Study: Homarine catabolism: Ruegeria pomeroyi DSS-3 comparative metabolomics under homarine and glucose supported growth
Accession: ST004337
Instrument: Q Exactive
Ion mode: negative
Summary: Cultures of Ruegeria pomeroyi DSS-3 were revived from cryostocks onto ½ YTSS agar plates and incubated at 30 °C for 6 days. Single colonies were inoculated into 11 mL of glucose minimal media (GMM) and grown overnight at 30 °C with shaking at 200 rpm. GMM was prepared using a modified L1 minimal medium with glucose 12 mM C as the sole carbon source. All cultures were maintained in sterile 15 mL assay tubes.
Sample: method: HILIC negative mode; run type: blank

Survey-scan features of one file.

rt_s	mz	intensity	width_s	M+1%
1426	137.071	6.9e4	8	-
1427	76.969	2.6e5	14	-
1428	174.041	1.4e5	50	-
1428	108.008	8.3e4	29	-
1428	241.084	8.3e4	24	-
1428	84.021	7.1e4	6	-
1428	229.073	7.1e4	14	-
1428	139.033	6.3e4	10	-
1429	207.052	2.2e5	20	-
1429	126.066	1.1e5	38	-
1429	231.088	1.1e5	42	-
1429	185.082	1.0e5	23	-
1429	251.079	8.2e4	10	-
1429	142.050	5.9e4	10	-
1431	141.049	6.9e4	20	-
1431	179.093	5.9e4	12	-
1432	198.078	1.3e5	29	-
1432	149.082	8.4e4	13	-
1433	123.030	2.1e5	18	-
1433	172.062	1.8e5	61	-
1433	61.036	1.2e5	45	-
1433	161.082	1.1e5	21	-
1433	172.970	1.1e5	47	-
1433	136.039	8.8e4	15	-
1433	84.044	8.4e4	36	-
1433	195.088	7.3e4	36	-
1434	142.040	1.6e5	43	-
1434	122.071	9.3e4	18	-
1434	204.077	7.9e4	13	-
1434	250.094	7.4e4	22	-
1434	156.029	7.3e4	5	-
1434	155.009	6.7e4	9	-
1434	119.048	6.6e4	26	-
1434	153.077	6.1e4	9	-
1434	109.003	2.0e5	23	-
1435	116.034	2.4e5	21	-
1435	259.095	7.6e4	13	-
1435	192.060	7.3e4	7	-
1435	166.054	7.2e4	7	-
1436	151.062	2.6e5	60	-
1436	149.054	2.0e5	92	-
1436	121.028	1.2e5	21	-
1436	130.050	1.0e5	27	-
1436	239.078	7.5e4	18	-
1436	256.084	6.5e4	9	-
1436	61.004	6.4e4	12	-
1436	123.892	5.0e4	13	-
1437	106.016	1.4e5	15	-
1437	216.052	1.1e5	15	-
1437	172.976	8.9e4	14	-
1437	103.029	8.2e4	20	-
1437	228.069	6.1e4	4	-
1438	240.089	6.0e4	10	-
1439	123.030	2.3e5	14	-
1439	246.099	1.8e5	11	-
1439	191.093	1.3e5	35	-
1439	283.264	7.9e4	11	-
1439	107.011	7.9e4	12	-
1439	125.046	7.0e4	11	-
1439	94.012	6.2e4	13	-
1439	278.090	5.7e4	7	-
1440	61.016	1.5e5	7	-
1440	229.073	8.6e4	8	-
1440	121.059	7.8e4	22	-
1440	114.055	5.7e4	5	-
1441	214.081	1.0e5	14	-
1442	76.990	1.3e5	15	-
1442	85.998	8.2e4	16	-
1442	124.022	6.6e4	6	-
1443	137.054	2.2e5	38	-
1443	164.065	1.1e5	48	-
1443	64.005	8.1e4	12	-
1444	156.029	1.1e5	9	-
1444	114.038	1.1e5	24	-
1444	67.001	9.2e4	10	-
1444	108.008	8.6e4	5	-
1445	132.019	2.8e5	27	-
1445	159.030	2.2e5	84	-
1445	124.039	1.9e5	75	-
1445	151.038	8.7e4	16	-
1445	188.954	8.4e4	7	-
1445	196.036	8.3e4	6	-
1445	134.960	7.0e4	12	-
1445	246.063	6.7e4	9	-
1446	164.938	6.7e4	5	-
1446	211.047	5.8e4	7	-
1447	89.013	2.9e5	52	-
1447	204.077	7.3e4	9	-
1447	222.052	7.1e4	7	-
1447	206.952	5.5e4	9	-
1447	112.059	5.2e4	7	-
1448	155.009	9.0e4	8	-
1448	102.987	9.0e4	35	-
1448	163.070	6.9e4	11	-
1449	179.065	6.8e4	8	-
1449	146.046	6.2e4	6	-
1450	123.038	2.6e5	84	-
1450	106.016	1.9e5	12	-
1450	161.035	1.5e5	10	-
1450	145.040	9.4e4	15	-
1450	215.068	9.4e4	13	-
1450	115.022	9.2e4	8	-
1450	247.084	8.1e4	34	-
1450	222.063	6.8e4	11	-
1450	208.084	5.8e4	6	-
1450	147.030	2.8e5	85	-
1450	203.093	1.1e5	82	-
1450	226.799	9.8e4	28	-
1450	228.069	8.1e4	21	-
1450	234.063	8.0e4	20	-
1450	128.054	5.6e4	5	-
1451	121.028	1.6e5	6	-
1451	61.017	1.4e5	15	-
1451	76.990	1.2e5	32	-
1451	114.038	1.1e5	31	-
1451	116.927	1.1e5	36	-
1452	101.023	2.8e5	43	-
1452	61.002	1.5e5	6	-
1452	226.047	7.1e4	6	-
1453	236.079	1.1e5	40	-
1453	166.053	1.0e5	10	-
1453	274.095	6.2e4	7	-
1453	69.010	6.2e4	11	-
1454	94.040	1.9e5	52	-
1454	131.009	8.7e4	9	-
1455	125.054	8.6e4	24	-
1455	157.011	8.3e4	8	-
1455	149.082	6.0e4	9	-
1456	151.025	1.7e5	19	-
1456	186.051	1.7e5	50	-
1456	71.024	1.1e5	57	-
1456	193.036	8.4e4	31	-
1456	229.073	8.1e4	43	-
1456	119.048	7.6e4	17	-
1456	143.009	7.6e4	8	-
1456	169.036	6.8e4	9	-
1456	292.069	6.4e4	9	-
1457	61.036	1.3e5	17	-
1457	165.066	1.1e5	70	-
1457	194.068	9.6e4	32	-
1457	121.028	9.3e4	9	-
1457	134.960	6.0e4	19	-
1458	204.089	1.4e5	83	-
1458	95.060	1.2e5	88	-
1458	85.998	9.8e4	18	-
1458	127.998	9.1e4	6	-
1458	150.049	8.5e4	12	-
1458	243.100	7.9e4	6	-
1458	242.068	7.4e4	7	-
1458	211.046	6.3e4	9	-
1459	136.014	3.3e5	57	-
1459	61.009	1.2e5	54	-
1459	143.035	1.1e5	33	-
1459	152.054	6.1e4	9	-
1460	64.018	8.9e4	20	-
1461	158.056	8.8e4	22	-
1462	90.018	1.9e5	25	-
1463	61.001	3.3e5	22	-
1463	226.796	1.0e5	17	-
1463	140.009	8.6e4	22	-
1463	162.041	7.7e4	20	-
1463	103.039	7.1e4	16	-
1464	112.014	2.6e5	35	-
1464	106.016	1.6e5	6	-
1464	61.998	1.2e5	6	-
1464	175.025	1.1e5	49	-
1464	216.052	8.4e4	22	-
1464	208.084	5.5e4	9	-
1465	169.061	1.8e5	67	-
1465	157.061	1.7e5	14	-
1465	113.023	1.2e5	36	-
1465	246.100	1.0e5	34	-
1465	70.012	8.5e4	8	-
1465	141.049	8.3e4	23	-
1465	143.070	5.9e4	7	-
1466	112.050	2.4e5	58	-
1466	121.003	2.2e5	63	-
1466	208.072	1.3e5	78	-
1466	250.095	1.1e5	18	-
1466	84.021	1.1e5	66	-
1466	156.056	1.1e5	13	-
1466	140.054	9.8e4	22	-
1466	151.070	6.7e4	27	-
1466	63.961	6.2e4	5	-
1466	96.019	2.8e5	39	-
1466	159.040	1.8e5	21	-
1466	144.040	9.2e4	9	-
1466	201.041	8.2e4	12	-
1466	152.082	7.8e4	33	-
1466	137.071	7.7e4	9	-
1468	79.029	3.0e5	61	-
1468	189.041	2.4e5	57	-
1468	123.030	2.4e5	25	-
1468	90.018	2.2e5	15	-
1468	114.030	1.5e5	56	-
1468	70.029	9.7e4	31	-
1468	83.032	1.4e5	67	-
1468	173.056	1.4e5	32	-
1468	139.061	1.0e5	31	-
1468	258.100	6.5e4	5	-
